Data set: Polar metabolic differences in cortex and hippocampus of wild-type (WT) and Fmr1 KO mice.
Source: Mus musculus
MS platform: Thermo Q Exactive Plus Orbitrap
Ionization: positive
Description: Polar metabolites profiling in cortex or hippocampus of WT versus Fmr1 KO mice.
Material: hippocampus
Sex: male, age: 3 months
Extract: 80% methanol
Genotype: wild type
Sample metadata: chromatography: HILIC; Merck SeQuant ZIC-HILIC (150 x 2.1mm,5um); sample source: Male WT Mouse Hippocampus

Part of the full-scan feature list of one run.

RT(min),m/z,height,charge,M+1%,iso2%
2.10,84.045,1.6e5,-,-,-
2.10,166.086,1.5e5,-,-,-
2.10,167.034,1.5e5,-,-,-
2.10,774.948,1.5e5,-,-,-
2.10,204.123,1.4e5,-,-,-
2.10,213.160,1.4e5,-,-,-
2.10,228.123,1.3e5,-,-,-
2.10,161.060,1.0e5,-,-,-
2.12,318.181,1.9e5,-,-,-
2.12,843.461,7.6e4,3,118,-
2.15,183.149,4.7e5,-,-,-
2.15,142.123,1.4e5,-,-,-
2.15,261.189,1.3e5,-,-,-
2.15,730.166,1.1e5,-,-,-
2.15,436.211,7.8e4,-,-,-
2.17,367.172,3.0e5,-,-,-
2.17,160.133,1.2e5,-,-,-
2.17,166.123,1.0e5,-,-,-
2.17,399.144,7.3e4,-,-,-
2.17,168.102,7.3e4,-,-,-
2.19,186.112,1.5e5,-,-,-
2.19,196.097,1.3e5,-,-,-
2.19,243.134,7.3e4,-,-,-
2.22,421.317,1.5e5,-,-,-
2.22,128.107,1.3e5,-,-,-
2.22,237.123,1.2e5,-,-,-
2.22,600.506,7.6e4,-,-,-
2.22,111.117,5.1e4,-,-,-
2.22,229.236,4.8e4,-,-,-
2.24,190.086,1.6e5,-,-,-
2.24,202.144,1.4e5,-,-,-
2.24,156.102,1.0e5,-,-,-
2.24,72.045,9.6e4,-,-,-
2.24,240.180,7.1e4,-,-,-
2.24,666.433,5.9e4,-,-,-
2.24,212.149,5.9e4,-,-,-
2.27,133.086,2.3e5,-,-,-
2.27,217.154,1.4e5,-,-,-
2.27,214.099,1.1e5,-,-,-
2.27,257.149,7.6e4,-,-,-
2.27,217.106,6.4e4,-,-,-
2.29,308.091,4.8e5,1,15,-
2.29,232.190,2.9e5,-,-,-
2.29,138.091,2.6e5,-,-,-
2.29,227.175,1.6e5,-,-,-
2.29,150.027,9.0e4,-,-,-
2.29,544.339,8.7e4,-,-,-
2.29,222.079,7.5e4,-,-,-
2.29,134.071,7.0e4,-,-,-
2.29,149.074,6.5e4,-,-,-
2.29,231.123,6.1e4,-,-,-
2.29,225.112,4.7e4,-,-,-
2.29,182.118,4.5e4,-,-,-
2.32,275.106,2.0e5,-,-,-
2.32,157.086,6.1e4,-,-,-
2.32,247.111,5.1e4,-,-,-
2.34,136.076,7.2e4,-,-,-
2.34,105.074,5.9e4,-,-,-
2.34,984.555,5.2e4,-,-,-
2.34,304.175,4.6e4,-,-,-
2.34,130.123,4.3e4,-,-,-
2.36,295.165,1.0e5,-,-,-
2.36,147.065,5.7e4,-,-,-
2.36,184.181,5.6e4,-,-,-
2.36,297.242,5.2e4,-,-,-
2.36,141.102,4.6e4,-,-,-
2.39,178.107,2.9e5,-,-,-
2.39,271.319,1.0e5,-,-,-
2.39,169.097,8.5e4,-,-,-
2.39,314.341,8.0e4,-,-,-
2.39,206.154,7.5e4,-,-,-
2.39,558.378,6.7e4,-,-,-
2.39,302.196,6.0e4,-,-,-
2.39,220.133,4.5e4,-,-,-
2.39,200.128,4.2e4,-,-,-
2.41,136.022,4.5e5,-,-,-
2.41,530.347,3.3e5,1,38,-
2.41,212.085,9.7e4,-,-,-
2.41,107.071,7.8e4,-,-,-
2.44,326.378,3.5e5,-,-,-
2.44,174.112,1.1e5,-,-,-
2.44,365.207,9.5e4,-,-,-
2.44,708.511,7.3e4,-,-,-
2.44,140.071,6.3e4,-,-,-
2.44,253.216,5.5e4,-,-,-
2.46,89.060,4.2e5,-,-,-
2.46,162.058,1.0e5,-,-,-
2.46,146.118,5.3e4,-,-,-
2.46,629.541,5.1e4,-,-,-
2.49,83.061,6.3e5,-,-,-
2.49,212.091,1.6e5,-,-,-
2.49,131.162,9.7e4,-,-,-
2.49,90.055,6.2e4,-,-,-
2.49,154.097,5.9e4,-,-,-
2.51,299.350,4.8e5,-,-,-
2.51,270.315,4.8e5,-,-,-
2.51,103.956,3.8e5,-,-,-
2.51,144.102,1.3e5,-,-,-
2.51,125.071,1.1e5,-,-,-
2.51,130.050,8.4e4,-,-,-
